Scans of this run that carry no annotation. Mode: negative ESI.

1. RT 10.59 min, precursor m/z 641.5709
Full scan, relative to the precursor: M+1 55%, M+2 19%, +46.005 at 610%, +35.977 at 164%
| m/z | rel. int. |
|---|---|
| 161.1006 | 18 |
| 641.5732 | 100 |

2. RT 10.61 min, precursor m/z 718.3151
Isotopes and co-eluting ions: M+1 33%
| m/z | rel. int. |
|---|---|
| 126.9049 | 13 |
| 312.2903 | 100 |
| 313.2958 | 18 |
| 423.0312 | 6 |
| 680.6180 | 9 |
| 701.5391 | 6 |
| 716.6020 | 7 |

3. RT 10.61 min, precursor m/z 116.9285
| m/z | rel. int. |
|---|---|
| 100.9263 | 33 |
| 116.9284 | 100 |

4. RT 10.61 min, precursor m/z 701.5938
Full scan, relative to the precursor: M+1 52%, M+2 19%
| m/z | rel. int. |
|---|---|
| 312.2921 | 4 |
| 641.5728 | 100 |
| 642.5757 | 43 |
| 643.5740 | 18 |

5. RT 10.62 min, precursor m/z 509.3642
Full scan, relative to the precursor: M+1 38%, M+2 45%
| m/z | rel. int. |
|---|---|
| 363.1845 | 100 |

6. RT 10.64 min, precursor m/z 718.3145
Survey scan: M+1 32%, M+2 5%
| m/z | rel. int. |
|---|---|
| 312.2921 | 100 |
| 313.2935 | 19 |
| 423.0151 | 5 |
| 716.6078 | 3 |

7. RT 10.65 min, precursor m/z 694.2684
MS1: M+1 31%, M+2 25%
| m/z | rel. int. |
|---|---|
| 115.0752 | 35 |
| 126.9053 | 100 |
| 675.4623 | 24 |

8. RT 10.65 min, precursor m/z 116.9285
| m/z | rel. int. |
|---|---|
| 100.9258 | 48 |
| 116.9286 | 100 |

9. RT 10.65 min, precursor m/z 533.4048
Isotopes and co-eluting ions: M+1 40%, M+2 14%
| m/z | rel. int. |
|---|---|
| 473.3857 | 100 |
| 474.3883 | 38 |
| 475.3867 | 5 |

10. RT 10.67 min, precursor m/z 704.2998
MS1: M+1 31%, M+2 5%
| m/z | rel. int. |
|---|---|
| 227.2034 | 3 |
| 312.2870 | 4 |
| 641.5754 | 18 |
| 642.5326 | 3 |
| 642.5769 | 100 |
| 643.5748 | 45 |
| 644.5817 | 11 |

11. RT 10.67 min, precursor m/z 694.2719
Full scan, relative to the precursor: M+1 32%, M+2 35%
| m/z | rel. int. |
|---|---|
| 126.9058 | 100 |
| 174.8351 | 63 |

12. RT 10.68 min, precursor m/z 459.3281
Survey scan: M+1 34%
| m/z | rel. int. |
|---|---|
| 116.9285 | 13 |
| 459.3267 | 100 |

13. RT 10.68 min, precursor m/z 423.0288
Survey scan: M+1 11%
| m/z | rel. int. |
|---|---|
| 421.2802 | 100 |

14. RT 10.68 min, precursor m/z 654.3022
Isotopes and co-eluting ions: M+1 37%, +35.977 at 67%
| m/z | rel. int. |
|---|---|
| 112.9858 | 100 |
| 118.9924 | 8 |
| 162.9808 | 11 |
| 167.0370 | 6 |
| 282.2794 | 9 |
| 312.2899 | 11 |

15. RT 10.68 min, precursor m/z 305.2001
| m/z | rel. int. |
|---|---|
| 219.0872 | 100 |
| 220.0938 | 15 |
| 289.1670 | 64 |

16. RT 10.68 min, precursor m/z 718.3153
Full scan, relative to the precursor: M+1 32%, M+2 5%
| m/z | rel. int. |
|---|---|
| 312.2920 | 100 |
| 313.2945 | 18 |

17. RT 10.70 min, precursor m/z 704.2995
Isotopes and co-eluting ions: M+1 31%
| m/z | rel. int. |
|---|---|
| 312.2923 | 5 |
| 641.5720 | 15 |
| 642.5759 | 100 |
| 643.5759 | 42 |
| 644.5751 | 12 |
| 645.5728 | 3 |

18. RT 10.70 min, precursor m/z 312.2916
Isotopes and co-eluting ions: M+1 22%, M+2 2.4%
| m/z | rel. int. |
|---|---|
| 311.2972 | 55 |
| 312.2924 | 100 |

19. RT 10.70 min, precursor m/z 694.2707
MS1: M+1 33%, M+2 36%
| m/z | rel. int. |
|---|---|
| 218.8320 | 92 |
| 365.2801 | 100 |

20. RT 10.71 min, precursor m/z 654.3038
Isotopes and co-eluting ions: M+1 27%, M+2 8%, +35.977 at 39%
| m/z | rel. int. |
|---|---|
| 112.9860 | 100 |
| 118.9921 | 35 |
| 162.9828 | 61 |
| 280.9825 | 10 |
| 312.2951 | 15 |
| 313.2953 | 6 |
| 567.2443 | 6 |

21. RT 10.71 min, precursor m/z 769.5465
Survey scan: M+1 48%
| m/z | rel. int. |
|---|---|
| 126.9051 | 100 |
| 249.1887 | 4 |
| 253.2196 | 8 |
| 293.1767 | 5 |
| 769.5430 | 20 |

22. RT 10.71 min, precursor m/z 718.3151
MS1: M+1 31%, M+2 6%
| m/z | rel. int. |
|---|---|
| 312.2914 | 100 |
| 313.2946 | 21 |
| 314.2965 | 2 |
| 578.2714 | 2 |

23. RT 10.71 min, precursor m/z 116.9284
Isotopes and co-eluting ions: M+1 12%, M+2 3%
| m/z | rel. int. |
|---|---|
| 100.2924 | 1 |
| 100.3792 | 1 |
| 100.9259 | 39 |
| 116.9285 | 100 |

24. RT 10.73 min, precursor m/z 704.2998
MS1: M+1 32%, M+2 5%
| m/z | rel. int. |
|---|---|
| 312.2897 | 4 |
| 641.5710 | 16 |
| 642.5755 | 100 |
| 643.5753 | 44 |
| 644.5736 | 12 |
| 645.5847 | 2 |

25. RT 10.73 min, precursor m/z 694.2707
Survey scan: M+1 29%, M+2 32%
| m/z | rel. int. |
|---|---|
| 126.8996 | 100 |
| 226.1539 | 84 |
| 531.3753 | 91 |

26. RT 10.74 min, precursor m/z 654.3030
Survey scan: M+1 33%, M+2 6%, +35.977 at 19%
| m/z | rel. int. |
|---|---|
| 112.9848 | 26 |
| 118.9922 | 53 |
| 162.9533 | 4 |
| 162.9825 | 100 |
| 195.0248 | 5 |
| 312.2907 | 42 |
| 313.2956 | 7 |
| 359.0129 | 4 |
| 465.2427 | 4 |
| 535.3040 | 5 |

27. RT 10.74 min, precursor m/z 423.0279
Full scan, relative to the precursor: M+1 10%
| m/z | rel. int. |
|---|---|
| 423.4210 | 100 |

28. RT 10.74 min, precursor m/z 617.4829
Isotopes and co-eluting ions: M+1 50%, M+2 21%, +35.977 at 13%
| m/z | rel. int. |
|---|---|
| 126.9050 | 10 |
| 363.1846 | 100 |
| 364.1855 | 16 |
| 365.1849 | 11 |
| 531.3746 | 74 |
| 532.3765 | 46 |
| 533.3701 | 9 |
| 601.4521 | 80 |
| 602.4529 | 27 |
| 603.4576 | 7 |
| 617.4806 | 36 |

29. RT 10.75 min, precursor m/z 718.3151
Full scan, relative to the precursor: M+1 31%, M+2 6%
| m/z | rel. int. |
|---|---|
| 312.2913 | 100 |
| 313.2945 | 20 |
| 314.2994 | 4 |
| 578.2703 | 2 |

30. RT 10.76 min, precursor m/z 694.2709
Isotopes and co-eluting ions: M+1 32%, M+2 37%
| m/z | rel. int. |
|---|---|
| 130.9453 | 100 |
| 534.3575 | 95 |

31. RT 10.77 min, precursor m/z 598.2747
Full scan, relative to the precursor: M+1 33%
| m/z | rel. int. |
|---|---|
| 126.9048 | 16 |
| 533.3521 | 100 |
| 534.3536 | 29 |
| 535.3521 | 33 |

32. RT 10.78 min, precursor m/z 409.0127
| m/z | rel. int. |
|---|---|
| 389.2554 | 100 |
| 390.2603 | 72 |
| 391.2512 | 59 |

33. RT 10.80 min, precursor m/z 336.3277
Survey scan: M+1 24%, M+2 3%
| m/z | rel. int. |
|---|---|
| 336.3285 | 100 |

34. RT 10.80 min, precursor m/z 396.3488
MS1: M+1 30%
| m/z | rel. int. |
|---|---|
| 336.3274 | 100 |

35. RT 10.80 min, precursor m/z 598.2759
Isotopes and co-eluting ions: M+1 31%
| m/z | rel. int. |
|---|---|
| 116.9283 | 16 |
| 341.2554 | 9 |
| 532.3809 | 10 |
| 533.3532 | 100 |
| 534.3528 | 52 |
| 535.3335 | 11 |
| 535.3555 | 14 |

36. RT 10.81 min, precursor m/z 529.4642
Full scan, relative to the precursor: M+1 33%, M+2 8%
| m/z | rel. int. |
|---|---|
| 512.2521 | 14 |
| 529.4602 | 100 |

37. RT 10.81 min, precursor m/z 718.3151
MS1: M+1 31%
| m/z | rel. int. |
|---|---|
| 312.2911 | 100 |
| 313.2950 | 19 |
| 314.3006 | 2 |
| 578.2687 | 2 |
| 598.2758 | 2 |

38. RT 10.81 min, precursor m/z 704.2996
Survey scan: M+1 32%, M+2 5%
| m/z | rel. int. |
|---|---|
| 312.2908 | 13 |
| 641.5728 | 14 |
| 642.5745 | 100 |
| 643.5751 | 42 |
| 644.5770 | 11 |
| 645.5723 | 3 |

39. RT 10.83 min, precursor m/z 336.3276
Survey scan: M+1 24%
| m/z | rel. int. |
|---|---|
| 336.3296 | 100 |

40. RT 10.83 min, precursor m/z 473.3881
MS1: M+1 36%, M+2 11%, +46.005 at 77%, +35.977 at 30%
| m/z | rel. int. |
|---|---|
| 219.0871 | 12 |
| 387.2742 | 8 |
| 457.3588 | 6 |
| 473.3855 | 100 |

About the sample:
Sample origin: Asparagopsis taxiformis
Acquired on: Bruker timsTOF
Sampling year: 2022
Material: gametophyte thalli
Time: Summer
Sample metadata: site: Shikmona; month: 8
Study: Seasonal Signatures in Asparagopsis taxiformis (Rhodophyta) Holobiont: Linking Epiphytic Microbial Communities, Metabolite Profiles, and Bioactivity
